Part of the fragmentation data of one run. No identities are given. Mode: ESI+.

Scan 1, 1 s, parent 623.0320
mass: 125.9925 287.9504 289.9444 331.9531 333.9505 351.9605 353.9549 373.9633 393.9706 395.9683 413.9758 415.9734 455.9877 457.9834 475.9913 477.9898 478.9856 540.0065 541.0084 558.0170 559.0186 623.0327
INTENSITY: 4 4 8 14 5 9 6 5 23 4 13 14 22 6 25 45 6 100 14 35 5 97

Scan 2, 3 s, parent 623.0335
mass: 125.9927 245.9367 269.9374 287.9450 289.9421 291.9380 311.9467 329.9566 331.9539 333.9496 351.9574 353.9543 373.9659 393.9694 395.9662 413.9753 415.9691 455.9840 457.9816 475.9932 477.9890 478.9891 540.0052 541.0094 558.0167 559.0178 623.0315
INTENSITY: 4 4 5 6 6 4 4 4 11 4 11 6 4 24 5 15 13 20 6 25 44 5 100 11 36 5 91

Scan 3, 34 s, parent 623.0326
mass: 269.9377 287.9487 289.9439 290.9303 291.9423 329.9609 331.9544 333.9488 351.9583 353.9550 373.9671 391.9775 393.9692 395.9608 413.9753 415.9770 416.9619 455.9869 457.9819 475.9934 477.9869 478.9908 540.0064 541.0064 558.0183 559.0234 623.0308
INTENSITY: 5 4 7 8 4 5 16 4 9 5 4 4 25 5 19 13 4 21 7 25 42 6 100 11 33 7 86

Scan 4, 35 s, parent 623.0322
mass: 125.9927 245.9358 269.9402 287.9492 289.9405 290.9297 291.9365 331.9527 351.9607 352.9401 353.9545 391.9650 393.9719 395.9663 413.9715 415.9734 455.9856 457.9797 475.9945 477.9904 478.9887 540.0053 541.0068 558.0175 559.0208 623.0338
INTENSITY: 5 4 5 6 7 5 7 13 10 5 5 5 24 4 15 18 25 7 25 38 4 100 14 33 5 87

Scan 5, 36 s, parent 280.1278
mass: 106.0303 107.0313 110.0378 115.0863 117.0468 117.0676 118.0724 123.0805 125.0524 149.0237 150.0773 151.0620 175.0862 176.0832 178.0669 190.0706 191.0852 193.0962 204.0569 204.0916 218.0965 220.1094 233.1277 236.0624 238.1137 239.1243 278.1905 280.1247
INTENSITY: 100 7 7 10 5 6 5 6 10 6 25 24 76 7 5 7 14 15 6 11 7 7 14 6 12 5 5 6

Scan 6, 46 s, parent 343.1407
mass: 105.0347 105.0731 106.0144 106.0327 107.0321 113.0374 124.0430 175.0854 178.0712 209.0544 210.0874 215.0199 238.0159 302.2208 327.0775
INTENSITY: 5 5 15 100 11 5 12 40 6 6 5 9 5 5 11

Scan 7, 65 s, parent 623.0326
mass: 125.9907 269.9362 287.9495 289.9450 290.9256 291.9353 329.9541 331.9520 333.9528 351.9620 373.9638 393.9685 395.9593 413.9756 415.9730 455.9866 457.9834 475.9931 477.9904 478.9929 540.0062 541.0078 558.0168 623.0302
INTENSITY: 5 5 4 7 4 4 4 13 5 10 4 21 5 16 15 20 7 24 37 4 100 13 35 89

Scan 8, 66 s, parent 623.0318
mass: 125.9920 269.9385 287.9475 289.9422 291.9430 311.9493 329.9567 331.9524 333.9513 351.9594 353.9543 373.9625 391.9707 393.9710 395.9672 413.9767 415.9714 416.9680 455.9864 457.9812 475.9914 477.9892 478.9844 540.0072 541.0093 558.0179 559.0212 623.0321
INTENSITY: 5 5 6 7 4 5 5 11 5 11 5 6 5 25 5 17 18 5 22 8 30 43 5 100 13 31 4 89

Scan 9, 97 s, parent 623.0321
mass: 269.9357 287.9446 289.9422 291.9392 311.9468 329.9600 331.9526 333.9500 351.9595 353.9547 373.9630 393.9716 395.9686 413.9738 415.9718 455.9855 457.9857 475.9921 477.9873 478.9813 540.0058 541.0085 558.0159 623.0317
INTENSITY: 6 5 8 5 4 5 12 5 9 5 4 24 4 16 13 19 7 23 39 5 100 13 34 86

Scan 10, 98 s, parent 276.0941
mass: 117.0608 121.0709 143.0027 146.0885 149.0129 161.0718 162.0783 171.0575 172.0680 173.0724 187.0520 188.0810 189.0653 190.0526 191.0876 195.1117 199.0461 200.0528 201.0402 201.0680 202.0462 205.1143 206.9908 216.9982 217.0602 218.0567 228.9802 233.1225
INTENSITY: 7 5 5 6 6 35 7 44 14 5 6 13 20 6 22 4 40 8 5 18 5 5 5 6 100 6 4 6

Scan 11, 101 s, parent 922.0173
mass: 225.0314 734.9637 790.0134 922.0186
INTENSITY: 5 5 5 100

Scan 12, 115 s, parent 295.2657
mass: 121.0284 171.0554 172.0598 173.0691 177.1679 178.0102 189.0661 217.0603 218.0557 232.9936 263.2187
INTENSITY: 10 20 6 8 7 5 14 100 11 6 5

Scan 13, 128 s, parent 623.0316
mass: 125.9940 245.9330 269.9392 287.9453 289.9457 290.9304 291.9366 331.9505 333.9468 351.9569 353.9536 373.9695 391.9750 393.9715 395.9655 411.9790 413.9759 415.9718 455.9846 457.9841 475.9930 477.9890 478.9896 540.0058 541.0078 558.0150 559.0094 623.0329
INTENSITY: 6 5 4 5 9 6 6 12 5 9 5 5 4 26 4 5 16 14 20 9 24 43 5 100 12 35 4 96

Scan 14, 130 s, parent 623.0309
mass: 269.9330 287.9463 289.9413 290.9298 292.9267 311.9429 329.9586 331.9523 351.9615 352.9435 353.9564 373.9629 393.9703 395.9676 413.9757 415.9714 455.9874 457.9806 475.9937 477.9902 478.9860 540.0069 541.0142 558.0165 623.0340
INTENSITY: 5 5 7 5 4 5 5 12 11 5 5 6 22 4 15 17 23 6 27 44 5 100 12 34 90

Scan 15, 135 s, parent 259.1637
mass: 115.0562 115.0845 116.0709 145.0778 155.0626 156.0627 157.0794 157.1049 158.0843 167.0219 171.0579 172.0933 173.0706 183.0556 201.0313 201.0670 202.0624
INTENSITY: 5 10 8 13 26 5 8 5 11 6 7 5 13 27 12 100 15

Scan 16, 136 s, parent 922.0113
mass: 298.0643 298.0884 301.0988 628.0170 644.0414 922.0163
INTENSITY: 6 6 7 5 5 100

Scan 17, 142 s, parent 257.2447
mass: 115.0926 145.0762 155.0607 156.0657 157.0730 172.0871 173.0677 183.0556 201.0039 201.0667
INTENSITY: 5 22 25 5 7 10 15 39 5 100

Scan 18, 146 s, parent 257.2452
mass: 145.0761 155.0609 156.0709 171.0573 172.0913 173.0722 183.0548 201.0663
INTENSITY: 21 30 5 7 9 18 37 100

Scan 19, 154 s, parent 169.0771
mass: 115.0581 116.0568 142.0275 143.0661 169.0764
INTENSITY: 15 7 4 3 100

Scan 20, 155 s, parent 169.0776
mass: 115.0564 116.0613 140.0489 141.0469 142.0636 169.0745
INTENSITY: 25 4 5 3 4 100

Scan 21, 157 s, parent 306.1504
mass: 123.0783 124.0901 135.1196 172.1004 185.1035 186.1083 199.1239 200.1249 204.0448 213.1058 214.1125 217.1120 227.1167 228.1258 237.0910 241.1091 245.1234 247.1107 255.1151 259.1426 260.1366 261.1613 273.1223 274.1214 287.0775 287.1379 288.1076 288.1440
INTENSITY: 6 8 7 4 11 7 22 5 11 5 31 4 55 8 5 6 9 5 7 24 7 5 46 10 8 100 5 17

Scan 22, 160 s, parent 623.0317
mass: 125.9902 289.9423 329.9586 331.9507 351.9589 353.9556 393.9666 395.9686 413.9774 415.9721 455.9853 457.9886 475.9929 477.9902 478.9998 494.0002 540.0043 541.0068 558.0184 559.0273 623.0320
INTENSITY: 5 8 6 10 12 5 21 5 15 13 16 6 27 36 4 4 100 10 31 5 94

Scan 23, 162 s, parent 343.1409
mass: 106.0309 124.0397 175.0869 176.0884 254.0843
INTENSITY: 28 26 100 15 7

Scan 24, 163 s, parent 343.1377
mass: 106.0302 124.0398 175.0870 176.0915 226.0903 254.0866
INTENSITY: 25 25 100 9 5 7

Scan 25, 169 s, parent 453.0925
mass: 118.9892 121.0290 122.0298 133.0974 164.0523 169.1018 190.0840 196.0666 200.9863 225.0783 241.1066 257.1022 270.0380 282.1011 285.0813 285.1374 305.1004 333.0373 333.0726 334.0724 339.1931 345.1345
INTENSITY: 5 100 13 5 4 4 10 4 63 7 5 5 22 4 4 5 4 6 17 5 4 5

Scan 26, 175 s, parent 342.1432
mass: 98.0566 105.0357 106.0296 107.0893 116.9833 124.0205 125.0415 148.0671 153.0614 165.0622 172.0698 174.0939 175.0907 176.1043 179.1157 190.0369 197.1073 210.0469 220.0979 232.9955 233.0348 246.0737 254.0924 259.0421 298.0956 326.0633 327.0741 340.1284
INTENSITY: 5 100 27 4 5 5 6 4 5 6 4 8 13 5 5 5 4 5 5 6 9 6 6 4 6 5 13 6

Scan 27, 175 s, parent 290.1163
mass: 130.0650 144.0730 161.0743 171.0565 172.0555 188.0842 188.1084 189.0832 199.0493 200.0472 203.0742 231.0746 232.0809
INTENSITY: 27 5 10 100 19 7 5 4 56 10 4 98 21

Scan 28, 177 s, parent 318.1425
mass: 115.0907 124.0901 144.0456 145.0475 155.0080 157.0687 199.1270 202.0496 213.1030 215.1111 227.1181 228.1157 229.0422 240.0913 243.0744 253.0552 255.1100 256.0995 259.0326 259.1068 270.1348 275.1079 283.1040 286.1731 287.1371 288.1446 301.1073 304.1391
INTENSITY: 19 7 100 12 6 5 5 7 7 7 9 8 5 7 9 7 8 5 6 19 5 6 7 6 10 6 6 7

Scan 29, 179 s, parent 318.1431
mass: 110.0749 115.0850 116.0771 133.0985 144.0462 145.0523 153.0708 156.0493 158.0812 175.1090 184.0338 186.0750 188.0650 189.1101 202.0971 214.0869 227.0892 227.1157 228.1017 229.0567 229.1044 241.0616 241.0950 246.0957 256.0693 256.0974 259.1071 287.1383
INTENSITY: 5 15 5 5 100 11 6 4 13 12 5 4 4 6 7 11 8 10 10 7 5 6 10 6 4 19 6 18

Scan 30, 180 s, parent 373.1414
mass: 116.0750 121.0296 122.0335 186.0887 188.0769 189.1062 190.0866 202.0936 203.0802 217.0987 235.1071 236.0980 243.0707 244.0952 253.1164 259.2145 295.0976 313.9269 339.1314
INTENSITY: 10 100 7 4 4 5 13 5 6 5 7 4 9 6 13 5 5 5 5

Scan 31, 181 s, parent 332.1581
mass: 115.0854 116.0762 130.0279 130.0668 131.0525 131.0648 158.0696 168.0781 175.1069 199.0837 199.1267 202.1021 214.0739 215.1169 227.0867 227.1192 240.0939 245.1300 252.1263 255.1120 267.0909 273.0521 273.1250 274.1232 290.1549 291.1385 292.1273
INTENSITY: 11 4 5 87 5 4 7 4 11 5 5 5 4 4 6 30 4 18 4 5 4 4 100 16 5 26 4

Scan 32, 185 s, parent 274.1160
mass: 117.1031 145.0739 155.0607 156.0571 172.0788 175.1082 183.0551 184.0620 184.1304 187.0869 188.0809 215.0821 216.0726 217.0604
INTENSITY: 5 11 34 7 7 5 82 9 6 11 6 100 7 9

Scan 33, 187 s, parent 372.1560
mass: 121.0238 133.0912 135.0455 136.0535 144.1799 146.0311 149.0343 167.0209 188.0491 196.0795 197.0694 205.1132 209.9701 222.0252 224.0718 243.0869 256.0939 279.1612 300.9829 306.1570 308.9497 311.9526 327.2153 332.9406
INTENSITY: 7 6 100 7 6 6 8 6 6 7 6 8 7 8 7 6 7 6 8 6 6 8 6 9

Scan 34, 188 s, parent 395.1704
mass: 105.0465 106.0272 112.0451 124.0438 130.0663 131.0721 144.0465 158.0588 174.0980 175.0885 176.0869 184.0780 200.0472 202.0983 211.0991 214.0771 215.0930 220.1061 221.0914 227.0796 229.0955 238.1181 241.0797 259.0689 291.1247 321.1190 333.0903 367.2063
INTENSITY: 8 15 6 6 100 8 5 7 20 9 5 5 5 20 5 7 8 49 19 7 5 22 5 5 5 5 11 5

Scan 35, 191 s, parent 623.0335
mass: 125.9914 269.9375 287.9452 289.9436 290.9326 329.9559 331.9539 333.9496 351.9617 353.9548 373.9601 393.9703 395.9636 413.9763 415.9734 455.9886 457.9824 475.9949 477.9879 478.9875 540.0072 541.0112 558.0178 623.0332
INTENSITY: 4 4 6 9 4 4 16 5 10 6 5 25 5 15 15 25 8 28 39 5 100 12 33 80

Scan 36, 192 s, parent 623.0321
mass: 269.9384 289.9438 290.9242 291.9411 329.9572 331.9528 333.9481 351.9587 353.9477 373.9647 393.9704 395.9704 411.9799 413.9764 415.9723 416.9656 455.9879 457.9814 475.9925 477.9895 478.9855 540.0051 541.0067 558.0150 623.0311
INTENSITY: 5 6 5 6 5 13 5 11 5 6 25 6 5 17 17 4 19 7 26 43 4 100 13 36 95

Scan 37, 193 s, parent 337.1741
mass: 106.0326 115.0894 116.0754 121.0297 122.0363 123.0595 130.9987 135.0500 154.1302 171.1472 174.1026 175.0835 182.1358 189.1025 201.1151 202.0952 208.0284 214.0754 215.0798 217.1213 217.1561 220.1050 221.0921 225.0460 231.1227 235.1123 238.1145 259.0996
INTENSITY: 12 13 13 100 17 12 7 6 15 6 6 9 5 7 7 7 6 7 7 8 29 32 11 6 7 7 16 11

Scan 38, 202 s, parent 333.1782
mass: 214.1143 226.0776 227.1196 228.1014 228.1216 241.1024 245.1288 255.1159 273.1214 274.0915 274.1287 291.1309 292.1349 333.1762
INTENSITY: 7 5 19 4 5 4 13 10 100 5 18 34 9 8

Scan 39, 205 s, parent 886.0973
mass: 140.0218 167.0413 221.0996 264.9988 265.0306 265.0729 266.0714 287.0572 300.0788 341.1050 355.0752 357.0786 359.0229 363.0595 375.0794 389.0633 414.0101 421.0677 439.0504 567.2327 643.9890 645.0316 688.0862
INTENSITY: 5 5 6 5 8 100 18 6 5 6 5 5 8 5 5 5 5 6 5 5 24 9 5

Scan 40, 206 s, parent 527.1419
mass: 266.0701 267.0749 301.0579 309.0511 311.0617 312.0706 317.0567 318.0563 319.0684 334.0612 334.0884 337.0460 345.0338 345.0576 347.0628 362.0832 363.0596 364.0755 376.0890 380.0765 391.0522 392.0522 404.0919 409.0672 410.0670 422.1029 450.0820 468.0934
INTENSITY: 39 25 12 26 55 13 79 16 15 16 21 28 14 23 18 12 100 27 20 11 82 24 15 52 18 43 16 11

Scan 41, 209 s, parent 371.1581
mass: 111.0510 115.0882 121.0300 122.0340 188.1056 205.1192 236.1057 251.1413 255.1118 337.1988
INTENSITY: 4 4 100 5 26 5 4 21 6 6

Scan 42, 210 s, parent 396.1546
mass: 115.0884 121.0303 133.0941 144.0440 145.0475 190.0871 209.1120 217.0956 235.1069 236.0900 241.0989 243.0786 253.1240
INTENSITY: 5 41 6 100 7 8 4 14 12 5 5 4 11

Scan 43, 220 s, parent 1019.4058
mass: 323.0969 355.1245 356.1272
INTENSITY: 15 100 21

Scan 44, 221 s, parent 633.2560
mass: 227.1145 241.0975 255.1122 256.1177 257.1284 283.1063 301.0526 301.1159 302.1224
INTENSITY: 5 6 100 15 5 23 5 73 14

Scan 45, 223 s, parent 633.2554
mass: 227.1163 241.0983 255.1125 256.1159 257.1209 268.0961 273.1232 283.1040 284.1104 301.1167 302.1251
INTENSITY: 5 11 100 14 8 5 4 32 7 92 18

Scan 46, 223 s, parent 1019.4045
mass: 323.1003 324.1039 355.1254 356.1339
INTENSITY: 42 8 100 15

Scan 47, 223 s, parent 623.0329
mass: 125.9941 289.9450 290.9206 291.9351 311.9482 329.9567 331.9524 351.9606 353.9606 373.9639 393.9710 395.9646 413.9763 415.9729 416.9557 455.9866 457.9796 475.9918 477.9891 478.9963 540.0067 541.0087 558.0166 559.0264 623.0321
INTENSITY: 4 6 6 5 4 4 10 11 6 4 24 5 14 13 4 19 6 21 34 5 100 9 28 5 83

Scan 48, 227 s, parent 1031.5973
mass: 337.2524 462.2653 463.2701 464.2617 480.2813 481.2640 498.2867
INTENSITY: 10 100 31 7 20 5 11

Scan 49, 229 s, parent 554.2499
mass: 121.0856 130.0522 148.0051 150.0533 175.0868 188.1143 199.1247 250.1246 255.1054 256.0779 309.0878 357.2419 381.2076 390.1245 391.0641 397.0708 414.1542 417.3742 454.1505 460.6528 500.2172 518.2290 534.2248 536.2245 536.2649 537.2460 552.2585 554.2466
INTENSITY: 6 5 5 5 5 5 5 5 8 6 5 5 5 5 5 5 5 5 6 5 7 14 6 14 8 10 7 100

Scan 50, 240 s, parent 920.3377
mass: 458.1659 459.1754 744.3037 745.2451 745.3075 746.3115 920.3273
INTENSITY: 10 5 100 17 43 19 27

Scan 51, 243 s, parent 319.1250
mass: 198.0734 199.0897 211.0898 213.0989 214.1100 241.0965 242.1004 255.1042 259.1130 269.0945 301.1129
INTENSITY: 6 7 4 33 8 100 18 5 4 6 5

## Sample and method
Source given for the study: animalia
Mass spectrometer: maXis
Preparation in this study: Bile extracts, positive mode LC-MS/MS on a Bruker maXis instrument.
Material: bile
Method: positive mode LC-MS/MS, maXis
Title: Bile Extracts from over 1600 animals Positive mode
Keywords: Bile Acids, Animals, Bile Salts
Repository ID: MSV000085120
